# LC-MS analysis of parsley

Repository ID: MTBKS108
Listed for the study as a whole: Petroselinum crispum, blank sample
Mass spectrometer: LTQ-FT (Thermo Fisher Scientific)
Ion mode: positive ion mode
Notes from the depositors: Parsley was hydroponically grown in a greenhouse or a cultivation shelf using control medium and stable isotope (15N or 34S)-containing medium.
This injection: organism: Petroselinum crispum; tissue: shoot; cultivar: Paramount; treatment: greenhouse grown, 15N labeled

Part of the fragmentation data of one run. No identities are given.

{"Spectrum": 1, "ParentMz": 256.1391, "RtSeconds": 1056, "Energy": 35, "peaks": [[84.9253,3.3],[88.9416,3.3],[124.0459,60.4],[126.0128,4.2],[130.1538,37.6],[130.9298,4.2],[152.1698,6.7],[162.0311,3.3],[163.8512,9.2],[175.0162,7.4],[177.0519,4.7],[178.1477,3.3],[181.0072,4.3],[184.2056,11.3],[196.0341,12.5],[200.1832,8.3],[201.9778,4.6],[204.1027,8.3],[210.0683,14.6],[211.1414,16.0],[212.0960,23.8],[215.0215,5.8],[220.9670,16.0],[226.1250,4.3],[227.9037,17.4],[238.0494,87.3],[238.9439,100.0],[240.2423,7.4]]}

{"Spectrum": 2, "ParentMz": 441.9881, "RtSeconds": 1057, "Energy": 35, "peaks": [[135.9111,6.9],[173.0703,5.7],[237.2833,6.2],[264.7166,15.2],[282.2330,5.6],[288.9673,10.8],[307.1634,35.6],[307.9369,26.5],[318.0080,11.7],[321.8733,6.2],[325.7518,14.6],[336.0108,5.6],[338.2426,4.4],[344.1402,35.8],[351.9447,10.3],[368.8885,20.6],[380.9228,17.8],[383.4291,25.6],[385.4018,19.8],[395.7296,6.2],[400.9289,8.1],[406.3830,16.4],[410.0494,29.8],[424.0783,100.0],[425.3124,6.4]]}

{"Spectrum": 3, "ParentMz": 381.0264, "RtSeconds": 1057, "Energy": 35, "peaks": [[130.8417,5.0],[165.0043,3.2],[181.9784,3.6],[200.9280,37.5],[219.0522,34.7],[247.1467,7.0],[264.8863,8.6],[272.9841,4.0],[274.8927,4.9],[289.0665,2.1],[290.9786,18.5],[293.0964,2.6],[318.8843,67.1],[320.2974,3.2],[321.0017,6.1],[334.8819,2.0],[337.0915,13.0],[339.1833,2.9],[345.1057,16.5],[350.8123,2.4],[352.8919,2.4],[362.9085,100.0],[365.1438,3.9]]}

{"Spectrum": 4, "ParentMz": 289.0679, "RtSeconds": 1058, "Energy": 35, "peaks": [[117.0858,8.6],[124.9181,10.0],[126.9351,11.7],[149.0254,9.4],[156.9931,49.0],[167.1145,9.6],[171.0045,17.7],[177.0186,19.0],[186.9474,19.5],[189.0647,9.9],[199.1327,18.4],[203.1233,28.9],[204.1952,11.4],[207.1506,14.5],[216.9756,14.0],[218.1899,10.7],[224.8591,21.2],[227.0251,13.9],[229.1603,28.9],[241.0762,9.1],[243.0826,16.9],[244.0250,13.8],[245.1576,24.4],[247.1272,18.3],[247.9100,9.3],[252.9447,13.8],[270.7991,100.0],[280.2983,11.2]]}

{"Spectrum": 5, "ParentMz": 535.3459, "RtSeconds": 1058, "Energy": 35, "peaks": [[267.1198,9.8],[281.1355,54.6],[282.2081,2.3],[283.0239,5.2],[298.8746,2.0],[312.9881,2.3],[355.0204,5.7],[401.2240,10.6],[519.3903,100.0]]}

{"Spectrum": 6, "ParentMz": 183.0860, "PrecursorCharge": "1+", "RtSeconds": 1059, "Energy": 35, "peaks": [[68.9137,4.1],[98.9884,2.8],[110.9779,3.7],[128.9389,11.9],[141.8717,9.9],[146.9982,62.1],[164.9602,100.0]]}

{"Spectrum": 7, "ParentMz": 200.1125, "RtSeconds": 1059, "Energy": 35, "peaks": [[59.9212,3.0],[69.9686,2.8],[84.0114,7.8],[85.0920,8.2],[92.9224,7.0],[94.9492,2.3],[102.0509,3.3],[106.9164,5.4],[108.0148,3.9],[112.1208,6.5],[116.1444,3.4],[120.8446,2.0],[127.8389,2.7],[136.0851,8.1],[137.9513,4.1],[144.0199,5.8],[145.9322,4.2],[154.1843,12.1],[155.1543,5.0],[156.0492,3.2],[158.0050,7.6],[158.9401,26.1],[172.1900,6.7],[181.9583,100.0],[183.0276,71.8]]}

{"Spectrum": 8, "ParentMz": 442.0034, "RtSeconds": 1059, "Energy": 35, "peaks": [[154.1062,9.9],[191.0930,20.8],[234.0678,8.9],[235.2292,8.9],[245.0528,15.8],[254.0869,30.3],[277.0093,10.1],[305.1946,22.7],[306.8824,10.3],[321.9573,39.8],[333.1538,18.8],[351.9804,25.7],[368.0274,30.7],[369.0304,39.7],[376.8456,45.3],[382.9937,15.8],[385.8517,29.3],[396.1887,29.2],[396.8940,13.9],[397.9178,32.0],[400.0078,20.2],[401.1196,17.8],[406.2430,21.8],[407.1836,10.0],[424.0630,100.0],[424.9699,23.1]]}

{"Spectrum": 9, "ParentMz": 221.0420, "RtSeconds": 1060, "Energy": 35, "peaks": [[72.9692,6.0],[90.9648,2.4],[105.0583,17.1],[108.9823,5.7],[119.1017,4.0],[121.0550,9.5],[122.0324,31.1],[122.9568,45.1],[134.9428,9.3],[145.1242,2.2],[147.0204,2.7],[149.1546,7.2],[152.9732,5.1],[153.9674,6.4],[157.0509,9.6],[158.9327,4.3],[161.0812,9.2],[163.0376,10.8],[165.0063,7.2],[166.9419,2.5],[175.0969,30.3],[176.9673,8.9],[179.0850,5.7],[185.1002,7.7],[191.1742,2.0],[193.0356,63.8],[203.0580,100.0],[204.1490,2.3]]}

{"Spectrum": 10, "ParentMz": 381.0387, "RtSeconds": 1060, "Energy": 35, "peaks": [[131.0766,10.2],[200.9473,51.8],[206.9900,4.4],[219.0412,66.5],[246.8723,13.8],[258.8833,2.8],[261.1879,2.1],[265.1994,7.2],[274.9923,9.0],[289.8858,3.8],[290.8529,17.5],[293.0773,3.6],[300.0414,2.6],[317.1157,5.6],[319.0992,49.1],[321.0417,3.7],[321.7598,2.2],[335.1031,13.2],[337.0845,10.0],[344.9774,10.2],[351.1978,5.9],[353.1698,2.6],[361.0331,3.9],[362.8997,100.0],[365.2757,2.1]]}

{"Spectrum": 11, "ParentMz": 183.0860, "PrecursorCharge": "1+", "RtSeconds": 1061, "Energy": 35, "peaks": [[68.9798,3.8],[98.9999,2.5],[110.9643,3.2],[128.9872,11.9],[141.8862,9.6],[146.9694,60.7],[164.9092,100.0]]}

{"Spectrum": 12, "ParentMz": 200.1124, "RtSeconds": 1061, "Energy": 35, "peaks": [[68.8875,2.6],[80.9135,2.4],[84.0458,12.6],[89.0164,2.0],[93.0681,3.4],[96.8664,3.6],[106.9612,2.0],[107.9854,5.1],[110.1008,4.4],[110.9360,9.1],[112.1418,2.5],[113.1325,4.4],[116.0074,4.6],[122.0997,7.5],[127.8980,3.1],[130.1485,9.9],[144.0251,2.0],[154.1030,5.9],[158.9323,58.3],[164.0065,10.5],[164.9146,3.1],[167.1955,2.1],[170.9365,3.6],[172.0040,5.8],[181.8453,100.0],[183.0021,65.0],[191.1339,6.1]]}

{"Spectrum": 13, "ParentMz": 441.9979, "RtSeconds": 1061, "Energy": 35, "peaks": [[201.1822,15.2],[235.1341,26.4],[241.9292,19.2],[248.9017,10.8],[254.0201,32.4],[274.7228,23.9],[287.3186,40.5],[307.0485,14.1],[307.9008,33.0],[310.2892,14.1],[312.2569,25.6],[326.1339,25.3],[337.8120,19.1],[345.6962,10.8],[346.4181,33.0],[351.0327,26.6],[351.9652,26.4],[353.6851,12.5],[361.0166,19.0],[370.3169,20.6],[379.9076,13.0],[395.8508,100.0],[409.9779,27.5],[413.2655,9.9],[421.8171,13.0],[423.3221,29.7],[424.2611,48.2],[425.7097,29.7]]}

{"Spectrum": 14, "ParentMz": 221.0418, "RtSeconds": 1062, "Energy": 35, "peaks": [[87.0178,2.9],[104.9847,27.5],[105.9027,2.7],[119.0782,6.2],[120.9968,6.2],[122.0760,29.3],[123.0922,59.4],[132.9866,6.5],[134.8874,7.1],[137.0709,4.0],[149.0339,5.1],[151.0141,5.1],[153.0479,5.6],[154.0284,10.7],[157.1012,3.1],[160.9920,18.3],[163.1185,8.1],[164.9555,14.8],[174.9882,36.9],[177.1072,6.0],[178.0863,3.5],[179.1264,10.5],[185.0785,9.1],[188.9777,2.8],[191.1981,4.8],[192.1195,2.9],[193.0612,97.3],[203.0863,100.0]]}

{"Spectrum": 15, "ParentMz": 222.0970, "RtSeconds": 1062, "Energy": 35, "peaks": [[112.9117,6.8],[123.0301,2.7],[123.9995,3.7],[152.0465,77.9],[168.9852,9.5],[176.0448,8.6],[177.0066,5.2],[180.9286,9.1],[186.2312,12.2],[186.8912,100.0],[193.9931,9.0],[198.8681,2.1],[203.9612,38.4],[204.8774,17.6]]}

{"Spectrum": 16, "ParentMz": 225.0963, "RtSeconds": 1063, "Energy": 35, "peaks": [[80.9667,2.4],[104.9131,9.7],[122.9521,3.0],[126.9105,2.9],[137.0588,2.2],[141.0687,3.0],[144.9850,2.5],[146.9289,8.8],[150.9570,3.3],[153.0239,3.0],[155.0255,2.4],[161.0774,3.7],[162.9715,3.4],[165.0164,5.4],[179.1046,24.7],[183.0601,4.4],[183.9842,13.8],[189.1671,10.7],[196.9397,15.3],[206.9855,100.0],[208.0791,5.9],[209.0574,34.4],[210.9668,4.7]]}

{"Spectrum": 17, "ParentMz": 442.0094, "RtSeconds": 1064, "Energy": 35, "peaks": [[209.1830,27.4],[219.2614,25.7],[236.2817,39.4],[237.0869,71.8],[263.2813,25.7],[309.9556,43.3],[311.9954,22.2],[322.2303,94.0],[336.0924,100.0],[338.1811,42.2],[341.0331,53.1],[351.9389,66.9],[355.4357,30.9],[367.2917,13.7],[367.9531,13.7],[376.3809,34.8],[380.1990,49.7],[381.9057,36.0],[383.2852,51.4],[393.9684,18.8],[396.0885,62.5],[397.8725,84.5],[406.1408,54.4],[412.0730,37.7],[423.4448,36.6],[424.2725,48.5]]}

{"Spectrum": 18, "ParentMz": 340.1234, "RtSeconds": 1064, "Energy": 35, "peaks": [[157.0383,3.6],[171.0955,3.9],[174.8864,44.5],[189.0272,24.0],[199.9358,8.3],[243.9413,6.5],[254.0246,7.1],[268.9280,3.3],[278.1321,2.1],[286.8436,16.5],[295.0459,4.1],[295.9942,9.4],[304.0059,7.6],[304.7023,9.4],[312.2525,2.3],[322.0853,100.0],[322.8879,7.5]]}

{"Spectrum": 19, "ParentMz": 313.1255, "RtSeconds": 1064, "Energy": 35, "peaks": [[130.9626,5.0],[147.0569,4.5],[164.9493,10.5],[181.1110,7.7],[183.0924,100.0],[237.0953,5.9],[253.1604,2.7],[266.9706,3.7],[268.9013,4.9],[271.2166,4.0],[272.0407,26.8],[277.0826,2.2],[295.1289,30.3],[304.0533,2.2]]}

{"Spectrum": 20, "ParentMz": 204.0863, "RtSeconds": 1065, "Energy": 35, "peaks": [[59.9469,100.0],[82.9118,5.0],[83.9963,7.3],[84.9355,24.4],[95.9863,21.1],[99.0067,3.6],[109.9575,5.3],[114.0287,52.7],[125.9521,54.3],[126.8968,16.5],[137.9950,20.8],[144.0085,30.7],[145.0212,64.6],[148.0966,3.8],[156.0863,24.3],[158.0270,9.0],[161.1334,6.5],[162.0240,19.9],[162.8973,21.6],[167.9954,86.2],[176.2061,5.3],[181.0464,5.8],[185.9417,87.6],[187.0708,28.4],[189.1591,2.5]]}

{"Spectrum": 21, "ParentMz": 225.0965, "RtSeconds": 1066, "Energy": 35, "peaks": [[94.9348,2.5],[104.9543,8.5],[109.0054,2.5],[110.9608,2.6],[119.0702,2.8],[126.9572,5.2],[133.0455,3.0],[137.0682,8.4],[147.0261,8.8],[149.1518,2.1],[152.8538,2.5],[162.8456,2.4],[165.1077,10.3],[167.0775,2.3],[169.0263,6.6],[179.0171,27.2],[181.1199,5.1],[182.9592,5.8],[183.9647,15.1],[189.0727,12.3],[192.9423,2.1],[197.1146,24.7],[204.9292,2.3],[206.9822,100.0],[208.0242,9.9],[208.9834,51.7],[210.9372,6.0],[216.1507,5.4]]}

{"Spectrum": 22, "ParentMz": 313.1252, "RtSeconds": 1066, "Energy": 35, "peaks": [[130.9826,5.0],[146.9961,7.3],[164.9568,12.8],[180.9535,4.6],[183.0103,100.0],[237.1031,5.3],[266.9872,2.8],[268.7443,3.7],[271.0291,5.3],[271.9907,26.7],[277.0885,2.1],[285.1834,2.5],[295.1316,32.3]]}

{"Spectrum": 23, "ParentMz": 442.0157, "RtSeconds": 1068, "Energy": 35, "peaks": [[230.0813,16.9],[249.1989,59.7],[249.8869,32.6],[258.8870,16.9],[270.8710,83.9],[292.2250,30.4],[297.1178,68.8],[309.9485,16.9],[311.7762,95.4],[322.0617,30.8],[322.7776,20.7],[325.9399,28.9],[329.2004,24.5],[334.1494,64.8],[335.1593,33.6],[347.0703,49.1],[352.1177,22.6],[354.8666,15.0],[367.8018,45.0],[369.0200,34.0],[380.2814,76.7],[391.4315,34.0],[395.8818,28.1],[397.8324,34.0],[413.2710,81.9],[415.2202,16.9],[423.2049,32.6],[423.9436,100.0]]}

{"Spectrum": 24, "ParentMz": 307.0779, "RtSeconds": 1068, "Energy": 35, "peaks": [[131.0036,50.7],[145.0194,13.1],[149.1265,2.2],[163.0164,3.0],[177.0821,3.9],[202.9596,2.3],[209.1904,2.4],[219.0034,3.3],[234.9750,2.1],[245.1009,5.4],[260.9681,15.7],[264.8923,2.7],[271.1326,8.8],[278.9391,2.6],[289.0760,100.0]]}

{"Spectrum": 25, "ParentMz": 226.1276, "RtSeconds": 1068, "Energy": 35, "peaks": [[162.8646,10.1],[179.9695,3.1],[180.9989,5.2],[184.1300,3.1],[184.9720,4.7],[190.9893,33.9],[192.8097,2.3],[196.0047,2.1],[198.0837,3.6],[206.9403,2.3],[208.0230,100.0],[208.8472,96.8],[209.9674,6.0]]}

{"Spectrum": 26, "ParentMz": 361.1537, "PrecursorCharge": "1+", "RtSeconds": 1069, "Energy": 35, "peaks": [[145.0055,4.3],[163.0182,5.3],[181.0450,9.7],[196.9329,6.0],[199.0780,10.0],[206.9301,4.0],[228.7518,5.2],[231.0496,4.4],[245.0883,11.4],[247.2850,10.2],[257.0523,11.4],[259.8490,6.2],[277.8416,5.4],[279.8095,15.5],[290.1574,12.0],[294.0709,4.3],[298.9296,11.6],[300.9233,12.7],[307.0237,30.7],[308.0166,11.1],[314.8694,20.5],[317.1162,18.2],[324.8744,48.0],[325.7738,84.2],[341.9149,7.9],[343.0403,100.0],[344.0072,18.0],[352.3000,13.2]]}

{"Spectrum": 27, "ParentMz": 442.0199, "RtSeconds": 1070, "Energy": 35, "peaks": [[160.0362,33.4],[191.2059,23.5],[215.2483,32.1],[218.9912,25.2],[233.1546,24.7],[244.2432,16.4],[245.1975,46.7],[262.9991,43.8],[275.8724,18.1],[280.3094,41.3],[301.3405,27.3],[303.6820,22.3],[307.7602,16.5],[397.9391,29.7],[406.8822,78.2],[410.9753,23.1],[421.9781,37.3],[423.1980,81.7],[423.8872,100.0]]}

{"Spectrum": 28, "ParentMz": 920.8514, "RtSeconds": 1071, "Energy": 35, "peaks": [[677.9150,36.9],[679.4935,58.7],[790.1663,100.0]]}

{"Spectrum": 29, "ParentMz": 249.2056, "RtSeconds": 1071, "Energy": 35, "peaks": [[86.9567,5.4],[100.9648,5.1],[114.8911,31.4],[119.0479,2.7],[134.9649,2.2],[150.9263,5.3],[172.9080,100.0],[174.9424,9.3],[189.0449,3.4],[193.1429,5.0],[202.9793,4.5],[213.1258,3.6],[220.9801,3.5],[230.9963,38.5]]}

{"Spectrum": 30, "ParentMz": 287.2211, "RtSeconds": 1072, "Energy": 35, "peaks": [[124.9252,100.0],[170.9598,2.4],[174.8611,3.2],[199.1370,2.2],[203.0600,28.3],[206.0620,4.1],[214.9159,2.3],[223.0298,3.7],[224.9783,11.2],[240.9858,9.1],[259.1012,3.4],[269.0405,17.8],[277.9837,2.1]]}
